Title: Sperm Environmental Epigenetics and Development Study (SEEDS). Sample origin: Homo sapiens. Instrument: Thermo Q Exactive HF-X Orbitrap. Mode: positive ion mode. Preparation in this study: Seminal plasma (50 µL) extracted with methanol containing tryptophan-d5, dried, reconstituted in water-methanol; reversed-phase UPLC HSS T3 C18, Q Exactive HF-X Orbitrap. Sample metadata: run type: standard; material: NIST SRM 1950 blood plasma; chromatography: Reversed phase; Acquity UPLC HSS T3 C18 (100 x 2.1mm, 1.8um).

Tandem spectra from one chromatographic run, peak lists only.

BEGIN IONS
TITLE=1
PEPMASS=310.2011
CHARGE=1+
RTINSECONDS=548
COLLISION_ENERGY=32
85.028 999
96.938 172
121.102 125
146.977 120
149.098 165
176.985 107
190.874 186
208.882 213
236.881 163
263.898 191
264.876 361
284.884 170
296.915 114
END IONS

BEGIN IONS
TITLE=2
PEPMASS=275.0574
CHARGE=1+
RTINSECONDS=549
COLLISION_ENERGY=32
84.959 163
128.962 50
139.074 43
187.006 88
190.897 51
204.910 58
206.890 36
220.885 49
225.020 67
242.931 69
243.031 232
260.899 194
261.043 999
275.061 53
END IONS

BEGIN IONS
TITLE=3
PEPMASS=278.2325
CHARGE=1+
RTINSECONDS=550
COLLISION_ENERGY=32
72.937 71
84.959 103
130.086 86
149.021 82
190.873 129
204.159 143
205.987 73
208.882 195
218.868 73
219.867 70
226.895 72
254.887 75
264.874 127
278.234 999
END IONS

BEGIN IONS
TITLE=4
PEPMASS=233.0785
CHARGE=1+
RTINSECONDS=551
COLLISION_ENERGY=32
84.960 235
99.080 88
100.991 110
155.038 268
173.048 802
175.001 66
183.032 64
186.999 94
189.017 141
191.058 151
201.046 964
205.011 240
219.022 479
233.077 999
END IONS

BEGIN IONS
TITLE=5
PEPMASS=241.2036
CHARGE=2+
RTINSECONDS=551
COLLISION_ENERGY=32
58.065 709
81.070 152
105.034 244
123.117 353
140.143 138
183.912 999
201.922 315
227.021 173
227.063 117
227.939 320
229.002 191
241.203 683
245.071 142
342.263 726
END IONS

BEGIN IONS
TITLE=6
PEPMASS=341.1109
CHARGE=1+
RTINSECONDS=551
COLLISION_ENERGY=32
114.065 328
279.113 402
323.099 999
341.113 875
END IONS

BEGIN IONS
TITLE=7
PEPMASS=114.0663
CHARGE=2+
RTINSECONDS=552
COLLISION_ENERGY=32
58.065 57
68.049 191
69.070 266
73.065 62
79.054 264
82.029 423
86.060 187
86.071 161
86.097 76
96.044 82
96.081 253
97.064 130
114.067 999
194.230 51
END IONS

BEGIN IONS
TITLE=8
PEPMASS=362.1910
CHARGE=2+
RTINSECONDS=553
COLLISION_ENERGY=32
90.553 13
97.280 10
269.363 10
302.619 9
302.795 17
347.868 22
362.191 999
701.397 140
702.393 35
END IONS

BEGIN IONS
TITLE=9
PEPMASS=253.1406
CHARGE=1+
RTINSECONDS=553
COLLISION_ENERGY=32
84.960 999
119.149 143
134.097 158
165.090 260
190.968 157
193.087 178
206.921 135
221.116 280
224.929 152
238.945 443
238.992 173
END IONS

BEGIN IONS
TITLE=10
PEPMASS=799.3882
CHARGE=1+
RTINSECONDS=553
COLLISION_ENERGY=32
70.065 999
86.097 357
110.072 325
369.050 350
END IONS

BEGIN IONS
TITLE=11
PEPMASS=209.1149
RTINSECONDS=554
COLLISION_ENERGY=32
72.937 106
84.960 779
90.948 123
99.081 103
114.985 165
130.980 226
132.995 243
144.981 91
148.990 138
158.975 269
162.992 124
176.984 999
194.996 97
209.117 735
END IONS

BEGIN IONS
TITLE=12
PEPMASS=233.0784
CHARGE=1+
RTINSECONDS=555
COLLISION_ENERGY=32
84.960 191
100.990 78
155.038 278
171.007 95
173.048 792
175.001 73
186.999 80
189.016 141
191.060 162
201.046 999
205.011 246
219.022 510
220.995 68
233.076 889
END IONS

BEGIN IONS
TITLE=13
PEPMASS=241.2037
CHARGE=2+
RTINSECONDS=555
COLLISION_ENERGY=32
58.065 323
84.960 94
105.033 188
123.117 103
183.912 999
201.923 280
209.115 182
227.029 311
227.110 108
227.939 306
229.002 290
241.207 224
243.025 150
342.265 212
END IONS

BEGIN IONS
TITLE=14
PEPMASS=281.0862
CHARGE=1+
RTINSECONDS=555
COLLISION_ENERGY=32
119.086 44
130.982 87
211.045 29
217.034 33
235.044 99
237.062 32
249.061 100
253.054 40
267.071 999
281.084 94
END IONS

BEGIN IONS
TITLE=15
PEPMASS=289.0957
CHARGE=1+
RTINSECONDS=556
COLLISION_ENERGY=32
84.960 32
173.897 23
199.065 39
211.064 271
225.081 44
229.075 999
242.930 37
243.048 23
243.093 188
247.089 173
253.193 25
258.055 58
261.100 29
275.117 37
END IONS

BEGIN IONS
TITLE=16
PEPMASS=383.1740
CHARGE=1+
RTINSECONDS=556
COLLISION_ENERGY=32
199.064 24
211.064 331
229.075 999
229.115 22
243.090 37
247.086 149
383.174 325
END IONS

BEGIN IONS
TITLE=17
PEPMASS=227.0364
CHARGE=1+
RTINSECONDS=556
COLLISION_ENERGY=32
195.099 999
209.069 21
209.115 748
213.098 44
END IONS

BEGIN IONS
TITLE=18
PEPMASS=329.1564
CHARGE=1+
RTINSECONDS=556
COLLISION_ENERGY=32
98.984 701
229.075 221
269.024 237
282.015 189
297.044 189
329.154 999
END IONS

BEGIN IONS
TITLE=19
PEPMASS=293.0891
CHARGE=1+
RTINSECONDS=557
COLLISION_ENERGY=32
84.961 75
116.985 130
131.000 52
158.996 164
173.013 55
202.874 53
218.870 61
220.885 132
233.069 85
247.047 999
248.905 61
261.065 72
265.055 201
279.920 82
END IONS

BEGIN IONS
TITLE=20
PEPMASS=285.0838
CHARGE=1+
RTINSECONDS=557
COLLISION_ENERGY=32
80.948 999
84.960 738
140.027 122
163.039 198
217.081 917
238.873 229
256.881 250
END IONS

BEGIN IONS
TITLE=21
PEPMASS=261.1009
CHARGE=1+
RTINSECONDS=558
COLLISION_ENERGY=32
116.985 225
131.000 124
140.984 54
143.000 88
155.001 50
158.995 229
161.010 50
173.011 107
174.990 105
177.006 40
189.007 35
211.064 101
229.077 363
247.047 999
END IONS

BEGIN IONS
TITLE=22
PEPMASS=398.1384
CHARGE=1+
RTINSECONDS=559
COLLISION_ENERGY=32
55.935 203
71.890 147
234.993 147
244.043 999
245.047 513
262.050 436
END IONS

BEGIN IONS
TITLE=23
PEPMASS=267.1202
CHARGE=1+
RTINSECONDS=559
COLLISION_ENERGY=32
77.995 97
84.960 116
235.036 156
240.964 144
253.042 999
END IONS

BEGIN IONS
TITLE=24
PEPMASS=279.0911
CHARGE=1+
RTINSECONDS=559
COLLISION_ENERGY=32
84.960 323
149.024 767
190.872 123
208.883 380
218.869 111
226.892 154
232.928 236
233.067 259
236.876 153
237.048 122
247.059 132
259.065 146
264.878 150
265.079 999
END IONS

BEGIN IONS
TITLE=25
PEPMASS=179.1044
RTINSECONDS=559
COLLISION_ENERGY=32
72.937 541
84.960 999
90.948 436
102.969 302
104.963 404
104.985 473
116.963 470
118.944 249
132.958 975
132.980 719
146.972 343
150.968 274
161.012 615
164.985 281
END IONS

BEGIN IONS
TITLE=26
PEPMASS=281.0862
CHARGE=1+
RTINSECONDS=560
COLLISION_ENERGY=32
119.086 43
130.982 88
144.997 33
193.035 32
208.883 30
217.037 27
235.043 113
237.058 34
248.904 27
249.061 107
252.881 25
253.054 35
253.882 31
267.071 999
END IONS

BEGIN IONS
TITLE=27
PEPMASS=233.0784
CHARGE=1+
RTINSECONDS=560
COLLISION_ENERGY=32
84.960 258
99.080 104
100.991 83
155.037 285
173.049 918
175.002 92
183.033 70
187.003 102
189.017 167
191.058 180
201.046 999
205.011 247
219.022 484
233.075 601
END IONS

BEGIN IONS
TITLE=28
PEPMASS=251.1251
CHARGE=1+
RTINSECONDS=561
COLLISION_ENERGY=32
84.959 121
98.984 128
105.069 312
153.053 289
173.012 98
174.953 96
188.970 396
192.964 108
206.979 737
218.978 374
223.010 411
232.993 88
236.990 440
251.127 999
END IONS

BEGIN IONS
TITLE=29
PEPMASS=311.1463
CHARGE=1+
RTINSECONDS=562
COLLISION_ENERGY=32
84.960 357
96.938 623
123.042 621
146.975 525
176.985 455
190.873 395
206.867 534
208.884 888
218.868 559
236.876 396
237.108 518
264.872 578
284.879 595
296.919 999
END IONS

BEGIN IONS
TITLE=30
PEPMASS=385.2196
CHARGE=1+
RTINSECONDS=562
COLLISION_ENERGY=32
80.948 34
262.854 31
385.220 999
END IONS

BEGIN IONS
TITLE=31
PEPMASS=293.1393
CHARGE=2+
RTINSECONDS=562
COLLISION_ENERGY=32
84.960 352
177.061 216
202.873 332
220.883 645
230.892 295
233.113 506
247.048 999
248.902 636
261.908 423
264.825 262
266.913 327
278.914 307
279.916 522
285.123 315
END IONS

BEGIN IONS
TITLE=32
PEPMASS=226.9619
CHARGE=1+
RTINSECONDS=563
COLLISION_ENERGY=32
84.960 136
90.977 41
159.012 22
194.934 29
195.099 999
195.131 22
209.115 700
212.947 70
213.001 28
213.096 54
END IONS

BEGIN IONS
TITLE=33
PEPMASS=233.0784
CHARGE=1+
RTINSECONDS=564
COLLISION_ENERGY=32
84.960 251
99.081 118
100.991 86
155.038 290
171.008 80
173.048 823
183.034 69
187.000 124
189.016 214
191.059 163
201.046 999
205.010 244
219.022 449
233.076 587
END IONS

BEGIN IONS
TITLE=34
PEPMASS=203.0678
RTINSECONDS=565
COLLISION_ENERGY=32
72.937 131
84.960 999
108.941 243
110.957 339
125.097 113
129.140 170
138.953 144
144.997 172
156.963 294
170.957 126
170.992 280
171.063 114
185.003 121
189.004 754
END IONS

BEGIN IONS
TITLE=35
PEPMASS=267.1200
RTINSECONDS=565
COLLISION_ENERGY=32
51.636 495
73.790 619
84.960 999
235.134 741
END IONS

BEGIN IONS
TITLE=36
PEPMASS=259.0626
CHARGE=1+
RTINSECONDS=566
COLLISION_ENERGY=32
84.960 76
168.925 41
179.016 51
185.929 40
203.939 45
212.947 102
213.957 55
218.868 75
225.022 47
227.034 180
243.032 90
244.927 59
245.047 999
259.061 55
END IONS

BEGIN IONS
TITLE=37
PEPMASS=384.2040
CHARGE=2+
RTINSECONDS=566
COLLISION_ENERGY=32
58.338 10
92.124 12
96.045 11
99.136 10
107.418 11
294.964 12
384.204 999
457.597 10
745.424 82
746.434 23
END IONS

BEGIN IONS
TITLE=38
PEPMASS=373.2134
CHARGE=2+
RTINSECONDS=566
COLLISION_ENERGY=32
78.303 460
89.060 999
133.085 712
212.279 480
525.299 841
569.319 571
END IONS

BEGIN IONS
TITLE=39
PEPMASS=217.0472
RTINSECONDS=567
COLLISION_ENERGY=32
70.958 194
72.937 132
99.081 999
126.985 112
144.998 72
160.919 86
171.012 110
174.934 133
185.005 139
186.968 190
188.967 70
189.022 867
202.966 369
203.019 340
END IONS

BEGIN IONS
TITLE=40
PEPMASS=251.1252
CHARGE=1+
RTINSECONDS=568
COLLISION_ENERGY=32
84.960 92
98.984 73
161.010 90
173.011 82
174.954 57
188.969 386
192.964 90
204.969 72
206.980 691
218.980 303
220.995 82
223.016 80
236.991 382
251.126 999
END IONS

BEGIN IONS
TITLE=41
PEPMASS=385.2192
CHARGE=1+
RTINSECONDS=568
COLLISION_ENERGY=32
80.947 36
385.219 999
END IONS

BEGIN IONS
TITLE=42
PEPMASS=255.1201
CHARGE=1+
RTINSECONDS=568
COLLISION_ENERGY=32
84.960 513
139.074 259
196.921 314
198.928 185
212.946 162
214.926 157
223.058 172
225.043 271
226.922 157
227.023 276
240.939 999
241.035 219
241.952 147
255.118 787
END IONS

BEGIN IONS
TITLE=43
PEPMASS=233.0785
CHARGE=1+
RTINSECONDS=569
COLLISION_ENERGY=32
84.960 221
99.080 81
100.991 93
155.038 316
173.048 821
175.002 80
183.033 73
187.002 126
189.017 157
191.059 175
201.046 999
205.011 256
219.021 456
233.077 390
END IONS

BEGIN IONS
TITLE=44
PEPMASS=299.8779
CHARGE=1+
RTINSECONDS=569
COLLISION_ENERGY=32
84.960 264
85.029 476
141.092 951
197.890 278
211.135 726
253.845 294
254.845 269
255.863 602
267.011 376
281.053 999
283.037 802
285.027 731
285.862 782
286.048 687
END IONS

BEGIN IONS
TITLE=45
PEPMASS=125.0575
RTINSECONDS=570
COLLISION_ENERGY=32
62.936 43
77.018 36
78.997 96
80.050 37
92.901 405
92.949 42
93.013 226
97.008 108
107.029 59
108.044 56
108.941 179
110.913 34
110.956 115
111.023 999
END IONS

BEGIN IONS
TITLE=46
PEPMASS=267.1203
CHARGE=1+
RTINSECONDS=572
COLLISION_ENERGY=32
65.262 28
84.959 31
267.117 999
END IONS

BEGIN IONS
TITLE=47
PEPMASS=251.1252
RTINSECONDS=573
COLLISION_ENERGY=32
84.960 114
98.985 60
173.011 136
174.956 92
188.969 410
191.065 57
192.964 90
202.985 62
206.981 710
218.980 304
220.997 87
223.016 64
236.992 475
251.127 999
END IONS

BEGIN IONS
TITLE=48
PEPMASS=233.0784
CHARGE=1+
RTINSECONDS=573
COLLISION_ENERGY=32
84.960 219
99.081 97
100.991 94
155.039 297
171.007 70
173.049 851
175.002 85
187.003 99
189.017 202
191.059 187
201.046 999
205.011 293
219.023 572
233.075 445
END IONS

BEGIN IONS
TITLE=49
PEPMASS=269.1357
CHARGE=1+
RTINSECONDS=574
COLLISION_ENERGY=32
84.960 162
139.074 82
222.901 139
240.910 135
269.136 999
END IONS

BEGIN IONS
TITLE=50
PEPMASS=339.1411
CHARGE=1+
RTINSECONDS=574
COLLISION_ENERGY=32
137.057 602
202.871 648
209.078 999
310.932 701
322.956 510
END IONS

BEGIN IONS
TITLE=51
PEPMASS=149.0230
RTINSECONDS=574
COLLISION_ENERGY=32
84.960 999
121.029 91
149.023 467
END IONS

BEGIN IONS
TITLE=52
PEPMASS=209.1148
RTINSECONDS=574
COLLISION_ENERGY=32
72.937 121
84.960 781
90.948 100
99.081 153
114.985 183
130.981 227
132.994 267
144.980 123
148.991 177
158.974 314
162.992 130
176.984 999
191.107 85
209.117 790
END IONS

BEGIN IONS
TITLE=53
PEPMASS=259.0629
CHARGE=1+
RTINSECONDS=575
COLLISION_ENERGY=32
84.960 181
168.926 68
185.928 84
194.936 62
199.066 73
203.938 63
212.945 191
213.961 84
218.869 167
227.033 160
230.958 126
243.030 70
244.930 119
245.046 999
END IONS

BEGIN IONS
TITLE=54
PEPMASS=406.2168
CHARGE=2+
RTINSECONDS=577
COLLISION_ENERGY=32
102.000 11
281.018 14
393.125 12
406.217 999
789.438 46
790.446 21
END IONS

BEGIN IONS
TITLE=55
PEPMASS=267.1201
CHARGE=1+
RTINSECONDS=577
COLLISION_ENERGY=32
104.892 939
119.050 999
206.069 947
END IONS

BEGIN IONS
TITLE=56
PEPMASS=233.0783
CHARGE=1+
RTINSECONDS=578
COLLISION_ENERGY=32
84.960 237
99.081 99
100.991 117
155.038 283
156.992 74
171.006 89
173.049 943
175.001 82
187.002 77
189.017 168
191.059 210
201.046 999
205.011 264
219.023 488
END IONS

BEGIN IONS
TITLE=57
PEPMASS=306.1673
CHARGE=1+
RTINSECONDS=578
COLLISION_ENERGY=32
100.076 600
203.872 39
219.870 108
220.879 36
221.884 72
291.938 43
306.167 999
END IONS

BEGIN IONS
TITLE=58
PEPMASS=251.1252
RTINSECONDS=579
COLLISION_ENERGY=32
80.947 56
84.960 65
99.081 56
161.011 70
173.012 95
174.952 56
188.969 353
192.965 71
206.980 633
218.978 298
223.016 55
236.990 437
237.033 52
251.126 999
END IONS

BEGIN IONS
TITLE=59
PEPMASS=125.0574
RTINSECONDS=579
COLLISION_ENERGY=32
78.997 64
79.054 31
80.049 31
81.070 26
82.065 25
92.901 327
92.949 47
93.013 195
97.008 98
97.064 30
108.045 53
108.941 186
110.957 97
111.023 999
END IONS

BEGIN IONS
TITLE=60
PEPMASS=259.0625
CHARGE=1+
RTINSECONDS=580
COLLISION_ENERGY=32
84.960 237
127.051 65
168.925 83
203.938 113
212.946 213
213.959 113
218.868 180
225.024 70
227.039 164
230.956 131
243.030 91
244.930 122
245.045 999
259.061 70
END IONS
